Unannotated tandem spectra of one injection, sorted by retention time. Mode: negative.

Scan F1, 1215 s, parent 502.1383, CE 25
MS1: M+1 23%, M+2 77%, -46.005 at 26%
M/Z        abundance
93.9361    10
168.0186   9
189.0942   10
220.8528   25
353.8620   11
456.1316   100

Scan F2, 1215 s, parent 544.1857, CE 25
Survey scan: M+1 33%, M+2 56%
M/Z        abundance
92.7184    14
97.4775    17
103.8219   15
154.2891   13
298.8766   14
418.1803   13
498.1791   100

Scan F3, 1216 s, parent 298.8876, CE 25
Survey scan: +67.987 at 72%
M/Z        abundance
94.9238    100
102.9551   30
104.9521   23
143.0500   7

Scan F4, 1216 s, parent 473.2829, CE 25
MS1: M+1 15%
M/Z        abundance
92.9261    7
106.9844   6
250.2811   7
473.2829   100

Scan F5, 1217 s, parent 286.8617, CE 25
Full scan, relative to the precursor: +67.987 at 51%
M/Z        abundance
77.0158    7
92.9266    100
102.9553   10
123.0404   5
126.1052   6
150.8864   8

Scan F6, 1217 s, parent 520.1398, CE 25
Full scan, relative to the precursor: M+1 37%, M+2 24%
M/Z        abundance
89.2169    56
144.0209   60
344.4449   62
411.1335   100
464.7451   64

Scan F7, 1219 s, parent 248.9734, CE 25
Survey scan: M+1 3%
M/Z        abundance
112.9847   1
248.9732   100

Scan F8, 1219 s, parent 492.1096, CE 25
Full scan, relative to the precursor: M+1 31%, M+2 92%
M/Z        abundance
89.9360    6
220.8537   22
383.1031   13
456.1338   100
492.1076   29

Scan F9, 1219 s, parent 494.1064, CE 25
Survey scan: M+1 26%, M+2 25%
M/Z        abundance
76.9663    10
156.9205   9
177.9121   9
222.8501   21
383.1024   14
456.1309   43
458.1293   100
494.1042   47

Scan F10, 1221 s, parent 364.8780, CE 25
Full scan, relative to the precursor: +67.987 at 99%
M/Z        abundance
76.0528    10
92.9266    100
102.9557   63
228.9024   18

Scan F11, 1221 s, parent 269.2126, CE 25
M/Z        abundance
92.9260    26
94.9232    13
107.0487   10
113.9516   7
141.1266   7
149.0968   8
265.0190   7
269.2124   100

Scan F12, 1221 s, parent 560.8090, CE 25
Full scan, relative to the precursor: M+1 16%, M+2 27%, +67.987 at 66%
M/Z        abundance
220.8697   100
288.8628   69
305.2989   63
314.2119   60
331.1357   63
417.2735   64
465.0201   72
548.3842   73

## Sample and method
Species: Homo sapiens
Acquired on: Thermo Q Exactive Orbitrap
This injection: method: negative ion mode; material: renal cancer cells; genotype: STBD1 knockdown (shSTBD1); medium: DMEM with 10% fetal bovine serum; extract: methanol-chloroform lipid extraction; strain: RCC4
Study: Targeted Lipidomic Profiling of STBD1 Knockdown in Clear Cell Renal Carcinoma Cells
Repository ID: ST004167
